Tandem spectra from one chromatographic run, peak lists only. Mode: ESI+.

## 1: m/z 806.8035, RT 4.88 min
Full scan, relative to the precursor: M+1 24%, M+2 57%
136.941:5.9
218.937:4.0
234.919:32.8
316.922:34.7
332.899:100.0
414.894:44.3
430.876:25.9
512.875:42.9
528.858:17.5
548.949:3.2
548.965:3.2
550.975:4.0
610.839:9.6
610.859:4.7

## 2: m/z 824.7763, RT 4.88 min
136.936:4.2
234.921:36.1
236.909:12.2
332.901:89.2
333.886:4.2
334.896:100.0
372.829:4.2
430.864:38.1
432.868:33.6
433.031:4.2
528.842:34.4
530.844:64.0
626.810:5.6
628.827:8.5

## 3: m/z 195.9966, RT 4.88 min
40.962:100.0

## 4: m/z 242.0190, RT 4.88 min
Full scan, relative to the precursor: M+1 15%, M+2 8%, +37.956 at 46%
84.906:100.0

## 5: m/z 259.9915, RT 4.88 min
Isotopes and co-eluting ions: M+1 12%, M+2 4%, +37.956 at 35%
40.962:100.0
162.037:5.6
162.059:5.6

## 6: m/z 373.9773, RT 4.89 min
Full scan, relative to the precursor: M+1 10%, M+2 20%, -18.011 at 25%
136.941:9.9
178.026:12.8
193.996:100.0

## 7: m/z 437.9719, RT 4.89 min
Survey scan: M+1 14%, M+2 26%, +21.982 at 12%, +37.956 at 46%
242.021:3.9
257.993:100.0
279.974:41.1
295.945:40.2

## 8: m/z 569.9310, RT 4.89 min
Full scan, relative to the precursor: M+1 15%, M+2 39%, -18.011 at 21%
136.936:9.8
194.000:100.0
218.944:3.8
234.919:8.0
275.996:12.8
291.974:12.5
373.985:7.9

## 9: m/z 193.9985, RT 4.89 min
44.945:100.0

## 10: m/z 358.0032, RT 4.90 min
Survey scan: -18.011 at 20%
40.960:8.5
120.965:5.1
136.937:8.5
162.053:8.5
176.876:3.4
178.027:33.9
191.900:5.1
191.907:3.4
193.996:100.0
257.983:6.8
257.995:3.4
259.989:6.8
297.950:17.8

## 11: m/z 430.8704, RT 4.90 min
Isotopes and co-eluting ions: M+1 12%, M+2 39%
136.939:100.0
193.996:5.5
234.919:5.0

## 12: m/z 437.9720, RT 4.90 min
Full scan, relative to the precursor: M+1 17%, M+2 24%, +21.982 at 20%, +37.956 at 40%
136.939:7.9
242.021:6.0
257.997:100.0
279.972:26.2
295.952:36.6

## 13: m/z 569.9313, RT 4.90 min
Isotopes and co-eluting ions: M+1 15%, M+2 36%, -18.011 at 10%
136.939:12.0
194.000:100.0
218.944:5.6
234.917:8.1
275.994:8.2
291.974:11.1
373.974:7.0

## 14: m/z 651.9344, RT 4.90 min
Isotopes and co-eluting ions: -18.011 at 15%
136.941:9.7
193.998:100.0
218.946:12.2
234.917:11.6
275.999:27.7
291.974:23.2
295.945:3.9
316.927:15.6
358.004:40.9
373.983:67.4
389.946:7.0
395.930:4.7
455.984:4.6
456.002:5.7

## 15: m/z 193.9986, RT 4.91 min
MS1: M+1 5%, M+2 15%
40.045:100.0
87.028:100.0

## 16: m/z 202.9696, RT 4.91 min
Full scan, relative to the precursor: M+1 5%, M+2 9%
120.962:100.0

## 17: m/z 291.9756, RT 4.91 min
136.929:9.1
194.000:100.0

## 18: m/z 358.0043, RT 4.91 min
136.941:6.6
178.024:35.9
193.998:100.0

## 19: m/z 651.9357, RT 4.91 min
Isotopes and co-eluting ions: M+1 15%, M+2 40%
136.941:9.5
178.018:7.0
194.000:100.0
218.946:11.0
234.921:11.1
276.003:30.7
291.979:22.8
300.950:6.1
316.919:14.5
358.004:42.8
373.974:67.5
389.949:5.4
455.975:5.4

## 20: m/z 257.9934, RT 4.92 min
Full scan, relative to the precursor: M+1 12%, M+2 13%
176.068:100.0

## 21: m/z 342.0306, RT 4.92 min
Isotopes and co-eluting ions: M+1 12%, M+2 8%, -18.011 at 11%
40.963:3.8
162.044:24.8
178.024:100.0
281.979:3.8

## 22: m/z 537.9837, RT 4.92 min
136.942:9.4
178.022:21.4
194.000:100.0
218.946:3.6
275.991:5.6
358.012:4.2

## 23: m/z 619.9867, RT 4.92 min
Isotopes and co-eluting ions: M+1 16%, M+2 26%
136.939:8.6
178.024:36.5
194.000:100.0
218.939:9.3
260.025:9.1
276.001:20.3
284.965:4.2
291.977:3.4
297.954:3.0
300.945:12.6
316.912:3.8
342.023:40.2
357.996:72.1
373.985:12.8

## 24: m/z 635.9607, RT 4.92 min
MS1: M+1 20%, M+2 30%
136.937:10.5
178.024:12.1
193.996:100.0
218.941:11.8
260.025:5.1
275.998:23.5
291.984:7.3
300.941:8.4
316.927:8.3
342.031:13.7
357.999:58.5
373.977:29.0
455.972:3.7
494.039:5.1

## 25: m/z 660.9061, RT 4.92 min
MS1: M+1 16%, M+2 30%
136.937:31.4
178.022:7.3
194.000:5.7
218.943:51.0
234.917:20.7
284.974:12.8
300.943:100.0
316.914:73.3
342.026:6.1
382.935:10.3
398.930:11.3
399.076:21.5
415.059:7.2
464.946:8.2

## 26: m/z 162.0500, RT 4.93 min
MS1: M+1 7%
56.049:20.0
84.044:100.0

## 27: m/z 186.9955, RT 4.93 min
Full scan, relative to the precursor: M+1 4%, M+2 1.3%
104.666:6.0
104.992:100.0

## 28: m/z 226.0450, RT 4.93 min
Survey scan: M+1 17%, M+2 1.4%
104.994:100.0
117.989:50.0
118.991:100.0

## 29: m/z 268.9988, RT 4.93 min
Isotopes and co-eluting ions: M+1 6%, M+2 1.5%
104.991:100.0

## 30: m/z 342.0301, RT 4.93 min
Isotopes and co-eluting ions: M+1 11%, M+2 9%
104.991:4.8
162.050:15.7
178.024:100.0

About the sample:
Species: Homo sapiens
MS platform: ABI Sciex 6600 TripleTOF
Genotype: circLARP2 knockout
Strain: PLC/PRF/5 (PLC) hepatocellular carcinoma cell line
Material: Cultured cells
Sample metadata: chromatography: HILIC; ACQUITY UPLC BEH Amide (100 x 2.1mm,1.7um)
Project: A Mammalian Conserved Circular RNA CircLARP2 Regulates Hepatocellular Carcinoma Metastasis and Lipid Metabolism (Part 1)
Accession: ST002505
